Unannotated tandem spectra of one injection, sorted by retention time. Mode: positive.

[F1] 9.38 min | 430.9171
MAJOR: 226.9507. MODERATE: 90.9746; 158.9631; 165.0917; 166.0936; 204.8470; 215.1888; 252.8754; 429.2793; 429.3194; 429.3658. MINOR: 191.1033; 210.9096; 264.8858; 317.1330; 325.6577; 401.3283; 428.2923.

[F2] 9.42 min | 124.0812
MAJOR: 83.0597. MODERATE: 94.0577; 107.0606.

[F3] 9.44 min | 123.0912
MAJOR: 123.0917. MODERATE: 77.1100; 81.0591.

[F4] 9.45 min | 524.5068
MAJOR: 250.2525; 506.4881. MODERATE: 238.2559; 251.2539; 264.2668; 265.2741; 488.4677; 507.4952; 522.5982; 522.6251. MINOR: 109.1031; 207.0221; 236.2021; 250.1705; 252.2700; 268.2460; 327.2321; 508.4999.

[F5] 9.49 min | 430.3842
MAJOR: 165.0896; 430.3785. MODERATE: 166.0961. MINOR: 105.9831; 119.0837; 121.0688; 140.1053; 149.0954; 159.0866; 163.1088; 164.0824; 175.1098; 191.1137; 204.1848; 205.1303; 226.9384; 385.1315; 427.3026.

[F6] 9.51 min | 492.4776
MAJOR: 228.2342. MODERATE: 490.3693. MINOR: 83.0841; 111.0021; 115.0786; 187.0306; 206.0494; 210.2245; 226.9505; 227.9365; 229.2209; 230.2406; 240.9389; 367.1581; 446.2926; 452.3339; 452.3587; 453.3254.

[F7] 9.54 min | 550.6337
MAJOR: 550.6267. MODERATE: 226.9523. MINOR: 205.0499; 242.1124; 243.9457; 282.8282; 287.0676; 298.3447; 309.3331; 311.0182; 317.0940; 343.2244; 391.9729; 437.8797; 441.3658; 462.6870; 468.9574; 530.4819.

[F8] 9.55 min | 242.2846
MAJOR: 242.2851. MODERATE: 167.1426. MINOR: 85.1003; 90.9586; 106.9542; 142.1579; 173.0148; 173.0808; 195.9657; 199.0668; 201.0737; 223.1698; 240.1212.

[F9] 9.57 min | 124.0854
MAJOR: 124.0867. MINOR: 83.0612; 83.1119; 84.0633; 115.9660.

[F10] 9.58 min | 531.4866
MAJOR: 531.4845. MODERATE: 90.9770; 158.9640; 226.9510. MINOR: 128.9559; 184.8876; 192.9468; 274.0863; 274.8553; 294.9365; 321.8167; 328.8824; 362.9050; 363.0730; 379.8139; 416.2183; 449.2567; 529.4759.

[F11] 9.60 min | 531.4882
MAJOR: 226.9505; 531.4827. MODERATE: 90.9763. MINOR: 99.1168; 158.9632; 163.0761; 174.0671; 294.9406; 295.0868; 362.9272; 394.8875; 396.8966; 418.9388; 464.9769; 490.8549; 491.0430; 529.3575; 529.4547.

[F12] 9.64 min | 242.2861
MAJOR: 242.2849. MODERATE: 85.1006; 107.9675. MINOR: 80.9413; 85.0825; 87.9798; 90.9757; 140.1536; 172.9780; 184.8908; 185.0738.

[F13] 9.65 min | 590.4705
MAJOR: 587.5490; 590.4749. MODERATE: 90.9766; 184.8885; 216.9213; 226.9504; 284.8133; 320.8680; 388.8518; 422.8935; 588.3978; 588.5557. MINOR: 158.9649; 200.9570; 347.1007; 420.8856; 426.8003; 516.4747.

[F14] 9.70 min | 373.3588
MAJOR: 373.3579. MODERATE: 77.0060; 306.8930. MINOR: 121.0707; 122.0866; 124.0936; 188.1378; 201.1794; 239.0288; 247.2139; 308.9482; 322.9937; 326.9443; 332.3278; 355.3058; 358.3354; 370.4384; 371.2462.

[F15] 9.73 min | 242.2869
MAJOR: 242.2853. MODERATE: 85.1017. MINOR: 90.9745; 107.9615; 159.1038; 178.7937; 233.8982; 240.1379.

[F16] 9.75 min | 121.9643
MAJOR: 121.9664. MODERATE: 122.0963. MINOR: 120.9637; 122.0628.

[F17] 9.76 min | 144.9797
MAJOR: 121.9657. MODERATE: 131.9627; 144.9824. MINOR: 123.9607.

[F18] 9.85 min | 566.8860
MAJOR: 226.9527; 362.9209. MODERATE: 90.9768; 158.9655; 200.9562; 205.1199; 229.0069; 264.2707; 265.2676; 266.2720; 327.3302; 430.9093; 432.9175; 523.0303. MINOR: 294.9933; 296.8636; 335.8680; 563.1627.

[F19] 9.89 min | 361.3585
MAJOR: 90.9760; 158.9648; 226.9505; 361.3564. MODERATE: 359.2407. MINOR: 123.0900; 124.9339; 135.0961; 159.1093; 195.1113; 222.9649; 226.7915; 226.8781; 226.9121; 239.0082; 294.9367; 314.9625; 347.3343.

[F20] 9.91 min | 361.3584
MAJOR: 361.3600. MODERATE: 90.9758; 123.0920; 158.9644; 226.9505; 359.2420. MINOR: 123.0624; 134.9762; 199.1249; 206.0923; 233.1992; 287.1560; 291.1115; 291.3050; 294.9323; 299.1210; 301.2243; 346.3027.

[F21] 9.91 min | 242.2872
MAJOR: 242.2851. MODERATE: 85.1015. MINOR: 90.9758; 107.9742; 184.9792; 197.9891; 202.1205; 240.2142.

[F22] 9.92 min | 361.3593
MAJOR: 158.9632; 226.9521; 361.3582. MODERATE: 90.9759. MINOR: 121.0663; 152.9631; 156.0110; 158.2055; 205.1597; 217.0871; 219.1906; 237.1304; 292.1612; 292.9560; 294.0986; 303.2391; 359.2082; 359.2420.

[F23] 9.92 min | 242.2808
MAJOR: 242.2841. MODERATE: 85.0983. MINOR: 87.9743; 90.9724; 158.9645; 162.0445; 202.0150.

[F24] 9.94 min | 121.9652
MAJOR: 121.9654. MODERATE: 122.0948. MINOR: 121.9360; 122.0569; 122.0723.

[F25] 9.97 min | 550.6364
MAJOR: 550.6321. MODERATE: 298.3465. MINOR: 107.9672; 115.9661; 131.0915; 184.8950; 208.9077; 226.9497; 238.9937; 264.2649; 276.0341; 296.3416; 327.2239; 386.9872; 414.9282; 502.9865; 534.4905; 534.5168.

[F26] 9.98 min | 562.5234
MAJOR: 562.5150. MODERATE: 157.0244; 158.9636; 200.9508; 226.9505; 282.2788; 431.0796; 559.3718; 559.4150; 559.4821; 559.5150; 560.3782; 560.5016. MINOR: 159.9643; 228.1049; 251.1288; 331.0068; 359.1502.

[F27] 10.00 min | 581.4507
MAJOR: 581.4525. MODERATE: 97.1024; 195.1113; 299.1880; 327.2245; 328.2381; 578.6687. MINOR: 162.8570; 239.0878; 252.8731; 264.2652; 266.2839; 276.0392; 329.2296; 379.9098; 411.1921; 532.9392; 566.5441.

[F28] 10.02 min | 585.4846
MAJOR: 585.4888. MODERATE: 582.4568; 583.4586. MINOR: 81.0300; 264.2631; 278.9882; 282.2824; 302.2326; 327.2217; 344.9256; 438.0403; 442.1940; 565.3760; 582.2710; 582.3696; 583.3073; 583.5466; 583.9025.

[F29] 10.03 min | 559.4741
MAJOR: 121.0658; 137.1011; 216.9181; 226.9496; 245.1820; 432.0766; 439.0592; 518.9998; 557.4926. MODERATE: 123.0446; 210.9558; 214.0837; 245.1448; 281.2455; 287.1553; 300.2972; 425.1383; 493.2251.

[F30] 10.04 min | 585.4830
MAJOR: 585.4890. MINOR: 111.1127; 133.1050; 195.9303; 218.9236; 226.9502; 242.9234; 269.9961; 298.3151; 518.9998; 522.1638; 582.3077; 582.3577; 582.4655; 582.8816; 583.2824; 583.3771; 583.5455.

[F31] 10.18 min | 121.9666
MAJOR: 121.9665. MINOR: 94.0665; 107.0601.

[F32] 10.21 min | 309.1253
MAJOR: 309.1283. MODERATE: 172.9859; 175.0402. MINOR: 127.1302; 140.0669; 172.9421; 181.9474; 213.9807; 262.9823; 269.3065; 307.1585; 307.2484.

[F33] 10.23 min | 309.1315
MAJOR: 309.1313. MODERATE: 90.9734; 226.9398. MINOR: 80.9480; 100.1133; 106.9493; 108.9875; 141.9775; 240.9657; 241.0431; 268.3046; 306.1345; 307.2167.

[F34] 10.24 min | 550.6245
MAJOR: 550.6297. MODERATE: 298.3467. MINOR: 126.0249; 140.9766; 148.0075; 158.9653; 219.0539; 280.8963; 291.2542; 298.9710; 299.3501; 319.1031; 343.2234; 360.1949; 392.0070; 413.1818; 418.0199; 548.8509.

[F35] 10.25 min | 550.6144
MAJOR: 298.3453. MODERATE: 155.9648; 158.9649; 175.0387; 216.9205; 243.9404; 265.2600; 298.3731; 335.2319; 355.0127; 376.2881; 414.9806; 415.0131; 416.9760; 437.0137; 468.9741; 484.9596; 521.2143.

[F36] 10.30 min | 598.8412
MAJOR: 226.9529; 362.9245. MODERATE: 90.9757; 158.9678; 430.9139; 595.4931. MINOR: 81.0693; 90.9592; 107.9679; 120.9886; 226.9101; 257.0758; 260.9886; 294.9348; 431.9117; 595.3175; 596.5865; 596.8856.

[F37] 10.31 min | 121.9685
MAJOR: 121.9650. MODERATE: 122.0962. MINOR: 121.0644.

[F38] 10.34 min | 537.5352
MAJOR: 282.2779; 537.5392. MODERATE: 90.9734; 200.9560; 265.2677; 281.2943; 299.3100; 336.9247. MINOR: 232.9615; 256.2654; 263.1289; 265.9663; 281.2553; 283.2877; 299.1495; 391.1053; 400.9919; 467.0150.

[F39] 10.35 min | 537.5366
MAJOR: 282.2804; 537.5388. MODERATE: 200.9514; 281.2971; 283.2834; 299.3041; 336.9280. MINOR: 158.9615; 222.0106; 254.2086; 281.2542; 284.2846; 300.3049; 302.3027; 326.0017; 472.9763; 475.3701; 520.5166.

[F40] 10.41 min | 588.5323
MAJOR: 588.5383. MINOR: 87.0416; 148.9811; 158.9706; 177.0886; 189.1305; 216.9237; 250.8828; 253.9727; 303.2791; 352.8978; 353.0188; 353.9123; 493.0706; 500.3420; 540.5207; 553.3481; 586.4203.

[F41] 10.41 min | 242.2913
MAJOR: 85.1004. MODERATE: 109.0992; 175.0320; 223.0949; 224.1156.

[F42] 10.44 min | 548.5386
MAJOR: 264.2703; 298.3466; 548.5465. MODERATE: 151.0017; 185.2185; 218.9525; 226.9539; 236.2341; 245.0395; 252.2701; 264.1577; 274.1111; 299.3600; 301.0565; 319.0560; 447.3723; 479.2113; 531.5532.

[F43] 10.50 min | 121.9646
MAJOR: 121.9660. MINOR: 82.0639; 98.9492.

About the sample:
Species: Homo sapiens
MS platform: impact
This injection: method: C18 reverse phase, ESI positive, Maxis Impact HD; time: day 6; material: feces; clinical group: healthy; extract: ethanol-water (9:1)
Study: Malawi Legume Study
Keywords: Stool, metabolomics
Accession: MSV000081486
